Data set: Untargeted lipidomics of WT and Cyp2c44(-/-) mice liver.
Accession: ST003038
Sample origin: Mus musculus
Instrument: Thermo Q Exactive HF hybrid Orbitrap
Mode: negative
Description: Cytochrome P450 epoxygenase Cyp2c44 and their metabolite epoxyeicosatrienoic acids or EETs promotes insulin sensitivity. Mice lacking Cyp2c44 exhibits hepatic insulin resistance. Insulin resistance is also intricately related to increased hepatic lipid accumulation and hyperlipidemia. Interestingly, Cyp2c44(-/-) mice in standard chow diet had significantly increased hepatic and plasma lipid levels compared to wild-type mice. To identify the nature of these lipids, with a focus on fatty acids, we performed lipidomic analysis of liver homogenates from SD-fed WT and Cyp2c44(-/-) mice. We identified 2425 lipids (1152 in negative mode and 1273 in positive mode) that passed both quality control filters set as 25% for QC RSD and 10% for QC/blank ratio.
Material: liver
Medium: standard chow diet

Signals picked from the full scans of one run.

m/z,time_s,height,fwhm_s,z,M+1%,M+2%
353.3069,337,8.0e5,5,-,-,-
652.3833,337,6.8e5,5,1,36,-
845.4675,337,2.8e5,6,1,50,-
524.3001,337,2.7e5,6,-,-,-
668.3794,338,3.6e5,6,-,-,-
631.3426,338,3.1e5,5,-,-,-
351.1282,338,2.8e5,5,-,-,-
621.3138,338,2.7e5,5,-,-,-
557.3644,338,2.5e5,8,-,-,-
367.2498,338,1.8e5,11,-,-,-
523.3260,338,1.7e5,5,-,-,-
451.3437,340,3.9e5,12,-,-,-
251.2020,340,2.9e5,5,-,-,-
778.4523,340,1.4e5,5,-,-,-
714.4004,340,1.2e5,6,-,-,-
726.3968,340,1.1e5,5,-,-,-
666.3981,341,7.4e5,6,1,35,-
676.4200,341,3.4e5,6,1,45,-
680.3781,341,2.0e5,8,1,34,-
581.3675,341,1.1e5,8,-,-,-
681.2969,342,5.5e5,5,-,-,-
496.3053,342,2.8e5,5,-,-,-
690.3992,343,9.7e5,10,1,39,-
434.2741,343,8.0e5,5,-,-,-
576.3311,343,7.0e5,8,1,31,-
355.3227,343,5.7e5,8,-,-,-
409.2605,343,2.3e5,5,-,-,-
930.5382,343,1.0e5,27,-,-,-
843.4858,343,8.6e4,14,-,-,-
355.1774,343,8.5e4,12,-,-,-
273.0983,344,1.1e6,7,1,13,-
231.9319,344,1.0e6,6,-,-,-
702.3602,344,9.7e5,5,-,-,-
509.3854,344,8.8e5,6,1,40,-
473.2835,344,7.7e5,6,1,31,-
231.0877,344,7.6e5,8,-,-,-
511.4012,344,7.6e5,7,1,32,-
397.2602,344,6.8e5,5,-,-,-
483.3692,344,6.6e5,27,1,28,-
567.4269,344,6.3e5,7,-,-,-
497.3858,344,5.9e5,6,1,36,-
539.3964,344,5.7e5,7,1,34,-
551.4325,344,5.4e5,6,1,37,-
347.2236,344,5.3e5,5,-,-,-
283.1921,344,5.3e5,8,-,-,-
553.4123,344,5.3e5,7,-,-,-
427.3436,344,5.3e5,7,1,28,-
541.4122,344,5.1e5,7,1,31,-
455.3756,344,5.0e5,6,-,-,-
413.3283,344,4.7e5,6,-,-,-
581.4426,344,4.6e5,7,1,37,-
265.1485,344,4.4e5,3,-,-,-
597.4375,344,4.4e5,7,1,36,-
525.3817,344,4.3e5,7,1,28,-
375.1671,344,4.3e5,6,-,-,-
418.2975,344,4.2e5,5,-,-,-
345.1564,344,4.2e5,7,-,-,-
469.3543,344,4.1e5,7,1,31,-
583.4218,344,4.0e5,6,-,-,-
569.4424,344,3.9e5,6,1,29,-
436.1121,344,3.9e5,6,-,-,-
446.1409,344,3.9e5,7,1,36,-
413.3646,344,3.9e5,14,-,-,-
331.1408,344,3.9e5,8,-,-,-
329.1615,344,3.8e5,8,-,-,-
479.3748,344,3.7e5,6,-,-,-
595.4221,344,3.5e5,7,1,38,-
537.4168,344,3.5e5,7,-,-,-
565.4112,344,3.4e5,6,-,-,-
625.4684,344,3.4e5,7,-,-,-
611.4525,344,3.3e5,6,1,38,-
495.3704,344,3.2e5,7,-,-,-
467.3384,344,3.2e5,5,-,-,-
579.4270,344,3.2e5,7,1,38,-
623.4530,344,3.1e5,6,1,51,-
387.2034,344,3.1e5,6,-,-,-
485.3858,344,3.1e5,7,-,-,-
569.4061,344,3.1e5,17,1,37,-
311.2238,344,3.1e5,7,-,-,-
481.3544,344,3.0e5,7,-,-,-
385.2607,344,2.9e5,5,-,-,-
637.4686,344,2.9e5,6,-,-,-
389.1829,344,2.9e5,8,-,-,-
641.4630,344,2.9e5,7,-,-,-
639.4478,344,2.9e5,7,-,-,-
477.2351,344,2.9e5,6,-,-,-
389.2835,344,2.8e5,6,-,-,-
622.3726,344,2.8e5,16,1,45,-
585.4380,344,2.8e5,6,-,-,-
507.4057,344,2.7e5,7,-,-,-
511.3665,344,2.7e5,6,-,-,-
317.1613,344,2.7e5,7,-,-,-
549.4169,344,2.7e5,6,-,-,-
419.1936,344,2.7e5,7,-,-,-
555.4273,344,2.6e5,7,-,-,-
503.3160,344,2.6e5,6,-,-,-
433.2090,344,2.6e5,6,-,-,-
417.1387,344,2.5e5,5,-,-,-
555.3893,344,2.5e5,8,-,-,-
586.3153,344,2.5e5,5,-,-,-
609.4731,344,2.4e5,6,-,-,-
375.2035,344,2.4e5,6,-,-,-
639.4837,344,2.4e5,8,-,-,-
599.4526,344,2.4e5,6,-,-,-
553.4488,344,2.4e5,7,-,-,-
415.1985,344,2.4e5,6,-,-,-
625.4315,344,2.4e5,6,-,-,-
607.4582,344,2.3e5,6,-,-,-
593.4426,344,2.3e5,6,-,-,-
535.4009,344,2.3e5,6,-,-,-
537.3810,344,2.3e5,6,-,-,-
441.3230,344,2.3e5,7,-,-,-
431.2295,344,2.3e5,7,-,-,-
431.1931,344,2.3e5,7,-,-,-
329.1252,344,2.2e5,6,-,-,-
551.3968,344,2.2e5,7,-,-,-
613.4317,344,2.2e5,7,-,-,-
681.4948,344,2.2e5,7,-,-,-
447.2248,344,2.2e5,6,-,-,-
371.1722,344,2.2e5,6,-,-,-
469.3917,344,2.2e5,8,-,-,-
565.4474,344,2.1e5,6,-,-,-
475.2191,344,2.1e5,6,-,-,-
453.3961,344,2.1e5,6,-,-,-
343.1770,344,2.1e5,7,-,-,-
417.1780,344,2.0e5,7,-,-,-
697.4897,344,2.0e5,7,-,-,-
391.1630,344,2.0e5,6,-,-,-
445.2453,344,2.0e5,6,-,-,-
327.1459,344,2.0e5,8,-,-,-
289.0936,344,2.0e5,7,-,-,-
667.4794,344,1.9e5,7,-,-,-
651.4842,344,1.9e5,6,-,-,-
459.2244,344,1.9e5,7,-,-,-
499.4017,344,1.9e5,6,-,-,-
611.4168,344,1.9e5,12,-,-,-
347.1359,344,1.8e5,7,-,-,-
429.2139,344,1.8e5,7,-,-,-
557.4073,344,1.8e5,7,-,-,-
599.4148,344,1.7e5,10,-,-,-
357.1928,344,1.7e5,7,-,-,-
489.2347,344,1.7e5,10,-,-,-
341.2706,344,1.7e5,9,-,-,-
447.1885,344,1.7e5,8,-,-,-
523.3658,344,1.7e5,5,-,-,-
313.1666,344,1.6e5,8,-,-,-
567.3905,344,1.6e5,8,-,-,-
377.1830,344,1.6e5,7,-,-,-
671.4735,344,1.6e5,6,-,-,-
415.2341,344,1.6e5,6,-,-,-
491.3747,344,1.6e5,8,-,-,-
419.2298,344,1.6e5,6,-,-,-
213.0175,344,1.5e5,5,-,-,-
435.1889,344,1.5e5,10,-,-,-
709.4903,344,1.5e5,7,-,-,-
657.4574,344,1.5e5,7,-,-,-
247.1191,344,1.5e5,8,-,-,-
543.3920,344,1.5e5,6,-,-,-
325.1304,344,1.4e5,5,-,-,-
409.2973,344,1.4e5,8,-,-,-
655.4426,344,1.4e5,6,-,-,-
529.4123,344,1.4e5,8,-,-,-
693.4954,344,1.4e5,6,-,-,-
311.1512,344,1.4e5,8,-,-,-
601.4330,344,1.4e5,6,-,-,-
637.4324,344,1.4e5,7,-,-,-
874.4716,344,1.4e5,26,-,-,-
355.1410,344,1.4e5,14,-,-,-
363.1673,344,1.3e5,12,-,-,-
681.4584,344,1.3e5,17,-,-,-
517.2663,344,1.3e5,5,-,-,-
437.3274,344,1.3e5,7,-,-,-
325.2392,344,1.2e5,47,-,-,-
371.2808,344,1.2e5,17,-,-,-
461.2038,344,1.2e5,10,-,-,-
389.2196,344,1.2e5,10,-,-,-
405.2146,344,1.2e5,6,-,-,-
571.4231,344,1.2e5,13,-,-,-
533.2612,344,1.2e5,5,-,-,-
563.3940,344,1.2e5,8,-,-,-
429.1772,344,1.1e5,12,-,-,-
353.2707,344,1.1e5,24,-,-,-
463.2196,344,1.1e5,20,-,-,-
291.1459,344,1.1e5,12,-,-,-
381.3020,344,1.1e5,8,-,-,-
359.2079,344,1.1e5,10,-,-,-
269.1398,344,1.1e5,17,-,-,-
674.3690,344,1.1e5,7,-,-,-
457.3189,344,1.0e5,17,-,-,-
245.1033,346,1.0e6,6,-,-,-
481.3905,346,8.8e5,7,1,31,-
493.3907,346,7.2e5,6,1,29,-
580.3264,346,6.1e5,5,-,-,-
523.4011,346,5.6e5,6,1,36,-
439.3800,346,5.0e5,6,-,-,-
890.4680,346,4.6e5,37,-,-,-
441.3595,346,3.9e5,7,-,-,-
425.3648,346,3.9e5,6,-,-,-
583.4579,346,3.9e5,7,1,41,-
702.3992,346,3.7e5,7,-,-,-
